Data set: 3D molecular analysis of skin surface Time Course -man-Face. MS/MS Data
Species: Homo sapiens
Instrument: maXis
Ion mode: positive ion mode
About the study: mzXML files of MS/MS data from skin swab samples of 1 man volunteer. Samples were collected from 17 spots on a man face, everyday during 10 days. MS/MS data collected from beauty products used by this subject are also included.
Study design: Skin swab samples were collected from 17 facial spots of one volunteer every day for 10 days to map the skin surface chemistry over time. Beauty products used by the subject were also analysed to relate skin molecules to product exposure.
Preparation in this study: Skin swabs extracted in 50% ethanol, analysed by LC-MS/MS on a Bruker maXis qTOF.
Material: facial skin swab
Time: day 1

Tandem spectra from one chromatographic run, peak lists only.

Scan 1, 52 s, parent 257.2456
213.9243 100
257.2470 94
135.1138 45
205.2298 38
195.1800 35
237.2263 35
223.0470 33
226.1161 33
221.9100 31
186.9330 30
229.2214 28
110.8881 28
146.0815 25
219.2144 25
129.0898 25
145.1209 25
111.1199 24
117.9359 24

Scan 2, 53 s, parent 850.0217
411.9467 100
175.9877 50
809.9913 49
276.1482 48
135.0546 47
472.9562 42
809.0211 41
655.9546 40
789.3702 40
807.5801 39
625.8167 36
552.1735 32
675.9745 32
566.4207 31
684.9561 30
808.0126 29
316.6739 27
483.7731 27

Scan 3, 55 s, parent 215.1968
121.1061 100
153.0104 98
179.9920 89
171.1373 78
154.9614 59
189.0097 48
197.0252 43

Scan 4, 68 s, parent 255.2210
237.2234 100
149.1329 81
154.0680 78
158.9734 74
220.2083 74
134.9596 66
119.0819 62
163.1253 62
238.2238 62
253.1436 62
195.9452 60
126.1019 57
219.2038 50
200.0676 38

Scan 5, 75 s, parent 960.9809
729.8864 100
825.9967 85
957.9964 85
395.1314 83
175.0383 71
470.8847 65
857.9602 65
450.8262 56
695.3758 56
860.3987 54
699.8282 46
704.1416 46
388.4109 38
852.0766 33
945.7097 31
454.1411 21
713.9724 21

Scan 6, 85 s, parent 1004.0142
943.9769 100
943.7280 42
961.6840 41
945.9911 35
944.9910 32
271.0192 28
818.7315 28
920.1978 25
660.6827 23
850.1550 23
914.5425 15
949.8336 12
806.8331 10
925.5598 9
949.0977 9
872.0968 8
967.4078 7
258.0910 4

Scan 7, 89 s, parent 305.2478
286.9237 100
223.0973 85
120.0961 76
262.9124 76
231.1383 70
267.1634 70
283.1503 67
123.0410 56
206.9381 54
305.2433 54
169.1303 46
303.1813 41
178.9145 33

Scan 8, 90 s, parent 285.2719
178.1725 100
163.1446 98
243.2285 96
225.2219 87
116.9802 84
143.1019 80
128.0403 76
135.0799 76
153.1233 76
181.1604 76
225.1592 75
231.0264 73
148.1574 71
265.2420 67
132.1101 64
243.2665 64
128.9495 62
266.0878 60

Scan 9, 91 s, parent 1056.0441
943.9850 100
667.9052 38
922.9094 33
614.5109 31
945.0089 30
749.8295 29
114.1029 28
944.0519 28
508.9295 27
781.4771 27
968.8381 26
865.1165 25
1014.0749 25
953.0319 24
826.7463 23
766.0369 22
798.9041 21
349.2060 20

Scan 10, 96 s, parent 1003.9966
943.9973 100
944.9716 68
908.3718 51
154.0977 44
595.7944 44
942.2003 43
681.1741 38
562.7648 36
480.8880 27
682.9622 27
817.7239 26
947.0020 25
788.3356 23
541.4227 15
949.4596 12
719.7384 5
971.5288 5

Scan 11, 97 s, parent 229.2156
167.1444 100
209.0826 96
192.1831 89
181.9570 85
186.9548 83
145.1185 72
131.1102 66
191.1801 64
150.1337 57
107.0901 55
145.9324 51
209.1837 51
186.0036 43
191.1416 43
192.1141 30
211.0441 23

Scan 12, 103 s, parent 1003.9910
943.9861 100
570.9434 26
765.9158 26
931.2054 25
945.0093 25
593.3436 24
944.0704 22
928.3470 22
930.0154 22
885.2645 19
767.2604 18
911.9562 17
775.6739 16
808.8582 16
890.7446 14
909.3796 11
945.9732 10
673.4873 8

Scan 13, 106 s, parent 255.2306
237.2236 100
210.9948 64
224.9861 62
104.9791 59
234.9423 57
149.1086 54
236.9355 53
237.1898 50
91.0513 45
195.1836 45
154.1373 44
219.2054 44
135.1216 43
255.2278 42
139.1113 36
234.9819 35
121.1059 34
125.1361 34

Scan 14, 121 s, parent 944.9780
743.3956 100
864.0919 83
886.4367 72
843.9911 71
943.3911 67
360.6564 64
374.8962 62
649.0142 62
833.9662 60
739.9052 55
697.1085 48
545.4958 47
711.2837 45
377.1848 40
819.7106 31
803.0041 29
925.1231 24
928.9044 19

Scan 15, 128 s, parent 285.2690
237.2232 100
225.9181 60
244.2388 58
149.9895 56
168.1480 51
169.0214 47
182.0479 46
191.1824 44
243.2209 41
267.2022 41
142.1296 40
246.0680 39
103.0769 38
142.9946 37
225.1350 37
198.1324 32
224.9410 32
264.0461 29

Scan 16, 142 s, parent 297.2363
257.2433 100
278.7570 48
279.2557 46
184.0057 41
281.0579 40
123.1161 38
233.2279 38
135.1192 36
239.2387 32
160.9769 30
230.9902 28
275.9132 28
240.2340 28
276.9125 28
295.2052 26
257.1837 20
258.7981 11
178.9705 9

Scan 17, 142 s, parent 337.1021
337.1070 100
281.1446 43
315.0571 37
198.9459 35
335.1359 30
335.2562 30
191.1496 29
334.2802 23
312.9517 20
297.1644 19
299.1783 17
204.9161 16
323.7375 4

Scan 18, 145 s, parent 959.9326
451.8449 100
728.0267 83
670.1234 79
719.7963 77
869.1010 74
495.8853 62
203.0682 60
653.7635 60
918.2047 60
920.5099 60
466.8636 57
845.1015 55
935.7651 55
440.8288 47
435.8276 40
811.1572 38
549.5613 30
871.9196 30

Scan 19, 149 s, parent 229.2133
188.9355 100
210.9773 95
144.0008 84
171.0614 84
161.0677 77
155.0404 74
131.9729 72
149.1085 65
171.0276 60
187.9601 53
116.9307 42
146.9221 37

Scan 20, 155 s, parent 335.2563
252.1623 100
295.1368 80
278.0861 78
333.2040 76
241.9986 74
274.2825 72
275.0510 72
333.1750 72
314.1534 63
276.2042 59
296.2593 30
297.2673 22

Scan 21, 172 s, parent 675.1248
369.0181 100
371.0284 72
150.9832 46
300.0048 45
163.9932 41
313.9945 38
349.0124 36
252.9782 35
315.9761 35
349.0421 35
369.2338 35
599.6037 35
379.2517 34
351.0081 33
246.7711 32
572.9991 30
370.0450 29
554.8463 28

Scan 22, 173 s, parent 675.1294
303.9899 100
369.0328 96
371.0300 76
150.0992 43
297.9812 43
279.9875 41
489.7396 40
492.4785 38
281.1710 38
370.0343 38
419.0576 33
342.8232 32
675.1281 31
445.9037 30
531.9518 29
372.0461 28
595.2303 28
371.0908 25

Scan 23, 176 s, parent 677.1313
369.0316 100
371.0335 69
503.5470 57
271.7865 54
244.8523 50
517.2109 49
370.0435 45
156.9545 41
251.9633 38
460.9485 36
306.8764 33
372.0311 33
674.4174 33
224.0556 31
299.9982 31
284.1359 30
303.9894 30
544.1816 29

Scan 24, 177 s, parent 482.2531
108.0478 100
358.7958 88
482.2593 70
387.2431 63
211.0728 61
439.2719 60
369.0314 53
349.0126 30
461.2348 23

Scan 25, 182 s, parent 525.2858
525.2916 100
500.4829 30
357.9815 26
297.1126 24
482.2588 23
219.1020 22
307.1201 22
508.4935 22
238.0823 21
296.9411 21

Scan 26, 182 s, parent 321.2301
230.1316 100
105.0708 89
124.9757 89
281.1242 89
261.1017 87
263.1543 84
229.0460 64
319.2107 27

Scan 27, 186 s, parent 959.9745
756.4653 100
617.2423 96
698.8336 93
723.3522 91
618.8900 89
904.6563 87
444.9464 85
241.0795 82
803.0103 82
321.0128 80
872.0085 76
764.9907 69
570.9481 65
666.1267 65
911.0737 65
495.8370 64
608.8651 60
794.3596 60

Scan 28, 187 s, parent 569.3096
569.3035 100
355.1295 45
518.9821 40
284.9483 38
352.2661 37
325.1949 36
312.1917 34
350.2779 33
366.0057 29
245.0205 28
438.8882 28
444.1365 28
459.2323 26
516.9755 16
320.9968 4

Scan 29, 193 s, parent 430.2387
430.2441 100
216.1245 47
99.0437 13
341.2186 12
217.1339 11
255.0209 11
268.9229 11
115.0402 10
159.0609 10
132.9578 10
301.2195 10
158.1911 9
394.9098 9
428.1101 9
164.9197 9
326.1968 9
211.1507 8
233.0818 8

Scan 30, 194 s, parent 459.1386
241.0685 100
162.9956 26
243.0833 26
181.0451 21
243.8317 21
217.0946 20
441.1256 20
242.0759 18
378.8836 18
295.1947 16
245.1450 16
203.0541 15
457.2977 15
239.1215 14
241.0365 14
392.0672 13
241.3024 11
241.7261 11

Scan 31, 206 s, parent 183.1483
156.1392 100
127.0088 40
141.9578 35
144.0558 35
159.9735 31
135.9046 30
157.1443 30
143.9961 29
104.0006 26

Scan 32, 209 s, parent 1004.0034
943.9871 100
894.9193 39
769.5720 35
829.0141 35
980.0958 35
674.2778 34
920.5409 32
300.9987 29
478.9521 28
586.1324 26
171.0563 25
855.6069 25
944.9857 25
985.7115 20
599.7942 18
945.0552 18
902.2097 17
438.8882 17

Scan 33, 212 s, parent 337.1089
335.2016 100
293.1878 48
244.2579 45
335.1324 40
251.3161 38
262.9094 38
184.9491 33
82.0735 31
331.2126 29
110.9740 5

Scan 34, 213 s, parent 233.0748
233.0777 100
140.0284 51
177.0075 49
144.9483 40
167.0635 40
218.9345 37
151.1498 27
93.9628 25
154.9068 21
179.1223 21
224.0468 17
167.1536 13

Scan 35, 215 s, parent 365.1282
107.9671 100
363.1898 66
363.1633 54
272.1213 50
179.0690 49
281.1180 46
344.1516 42
185.0736 39
242.2495 8

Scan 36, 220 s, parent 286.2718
170.0191 100
286.2733 75
172.0702 63
187.1532 25

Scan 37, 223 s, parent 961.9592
959.9665 100
157.2039 51
606.0641 44
896.3964 44
486.8198 43
873.1725 43
867.9169 41
134.9989 40
819.7966 40
274.0155 36
379.2442 36
335.1396 33
699.4913 33
900.0170 33
957.7933 31
957.9966 30
443.9813 29
895.6874 28

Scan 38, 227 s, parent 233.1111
97.0690 100
193.0806 81
215.9876 80
223.0319 78
206.1401 68
135.0521 66
222.8982 66
184.8981 63
231.0052 63
193.1194 59
210.9022 59
175.0278 56
177.0082 56
185.0167 44
209.9379 42
128.9495 41
217.1035 41
217.9577 15

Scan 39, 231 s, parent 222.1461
222.1465 100
178.9943 28
97.9572 27
163.1074 27
197.9757 26
177.0002 23
101.9528 23
149.0259 23
183.1776 21
141.9637 20
220.0842 20
105.0994 18
191.7774 6

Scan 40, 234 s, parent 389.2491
149.0261 100
387.2315 100
387.3255 98
341.1785 96
323.2276 90
316.3162 85
341.2263 77
332.2023 73
334.0294 73
227.0147 71
295.2019 42

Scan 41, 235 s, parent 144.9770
131.9650 100
97.9908 52
121.9662 51
126.0439 47
105.9574 44
104.0087 43
133.9627 41
123.9611 35
127.1075 34
103.9516 26
129.1033 19

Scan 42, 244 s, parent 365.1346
365.1401 100
272.8376 44
126.1021 27
135.0499 26
307.2637 25
321.2128 23
154.1003 22
363.2014 22
295.8692 19
316.8900 19
347.0339 18
258.0656 17
299.1923 17
155.9986 13
215.7656 3

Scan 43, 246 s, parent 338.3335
274.0123 100
270.9799 85
312.1143 79
143.0829 72
235.1253 44
139.0573 43
252.9182 39

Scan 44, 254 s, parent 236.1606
201.0120 100
236.1610 98
219.0789 96
119.0908 94
172.9987 93
104.9996 85
178.9893 83
213.0787 82
232.9668 82
107.9797 80
132.9902 80
169.9520 80
163.0798 74
197.0195 74
198.9406 72
230.0265 70
174.9860 59
221.8864 56

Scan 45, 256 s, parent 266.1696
266.1723 100
209.1889 7
155.8246 7
199.9860 7
113.1355 6
258.8718 6
244.9582 6
223.0974 6
157.9460 5
181.7878 5
226.9097 5
262.8609 2

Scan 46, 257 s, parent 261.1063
204.9218 100
241.1418 75
133.9903 71
179.0637 69
193.0475 67
197.0249 50
201.1388 50

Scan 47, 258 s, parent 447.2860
447.2920 100
424.4451 37
162.9196 32
322.0692 30
269.8999 29
236.1656 28
290.9327 27
328.9094 25
247.1279 21
375.0391 20
399.2448 15
445.0767 11
185.8827 3

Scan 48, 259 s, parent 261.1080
261.1113 100
158.9432 16
213.0002 16
157.0893 13
154.0954 13
221.9397 13
147.9614 12
200.9245 12
259.1153 8
108.1451 2

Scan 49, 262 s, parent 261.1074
187.9793 100
236.1213 92
154.0162 88
183.0808 74
135.0568 72
194.9408 72
203.0316 62
192.9397 52
200.9244 52
259.1312 50
246.0934 48

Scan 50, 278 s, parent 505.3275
505.3342 100
502.2794 17
352.8752 16
419.8896 16
288.9265 15
262.1321 14
409.0109 13
281.1212 13
457.2937 12
207.1358 12
411.2115 12
379.0660 12
250.1720 11
291.1534 11
499.7580 11
345.9889 9
457.2554 7
302.0527 3

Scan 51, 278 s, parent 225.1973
211.1708 100
175.1481 89
102.0612 62
95.0811 55
208.1654 54
149.1329 51
151.1133 49
177.1327 48
133.1025 47
163.1406 47
109.0971 45
115.0829 45
119.0928 44
123.1205 44
129.0739 44
191.0011 43
111.0809 42
165.1562 42

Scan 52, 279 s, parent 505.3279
505.3311 100
429.2930 17
417.2063 17
308.8318 15
466.7780 13
445.4335 12
279.1558 11
302.9077 11
444.2581 11
472.8259 10
480.1680 9
387.2234 9
222.7734 7
436.1780 6
182.9596 5
502.9710 5
264.1143 2
217.2604 1

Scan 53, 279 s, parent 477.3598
250.1783 100
347.2042 22
128.0876 20
185.9328 20
154.0606 19
251.1818 18
384.8889 17
429.0910 15
78.0896 14
139.0784 14
449.0785 14
408.0172 13
350.0544 13
179.1888 12
252.8581 11
431.0226 10
291.1465 8
475.3263 8

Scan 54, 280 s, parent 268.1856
250.1646 100
125.0627 62
252.2099 62
263.9044 61
136.0579 51
266.1556 51
97.1024 45
233.1581 45
266.1270 42
222.0761 41
80.9684 34
168.1432 32
203.1452 19

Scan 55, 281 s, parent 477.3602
250.1776 100
251.1903 20
249.1471 18
410.1672 12
270.8884 11
250.1494 11
341.2558 11
334.8885 10
340.9948 10
241.1327 9
80.9989 9
252.1562 8
435.2811 8
339.8785 7
186.9167 6

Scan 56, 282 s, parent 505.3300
505.3341 100
263.1242 22
279.1543 21
251.1460 17
447.0022 17
279.0963 16
442.8336 16
424.3963 15
457.8009 15
491.0364 14
277.1381 13
323.1169 13
250.1693 13
308.9547 11
459.1731 11
281.1449 11
293.0620 11
288.9132 10

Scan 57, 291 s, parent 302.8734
208.8842 100
240.2406 100
196.9470 87
167.1100 85
301.0717 79
245.1611 67
241.9402 65
300.2918 65
301.1408 65
301.1945 65
227.2310 62
241.2380 62
287.1570 54

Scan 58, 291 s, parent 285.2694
261.2408 100
283.1543 88
117.0924 86
248.2591 86
192.1805 79
243.2329 77
139.0716 73
233.1250 70
167.1435 64
267.1282 64
268.1017 64
225.2193 59
265.1835 57
268.2744 57

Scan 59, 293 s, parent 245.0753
135.0536 100
228.0234 64
211.0613 58
220.1376 52
196.0038 45
243.2325 45
242.0792 42
158.1287 39
150.9712 34
163.8150 34

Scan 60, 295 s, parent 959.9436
959.9547 100
958.3665 30
719.8665 24
722.3731 24
917.8318 24
842.8359 21
824.9106 19
768.9208 18
896.1226 18
889.2426 17
861.6255 16
275.0940 16
882.4837 16
888.5424 16
801.0209 15
914.9579 15
521.9562 15
891.9569 15
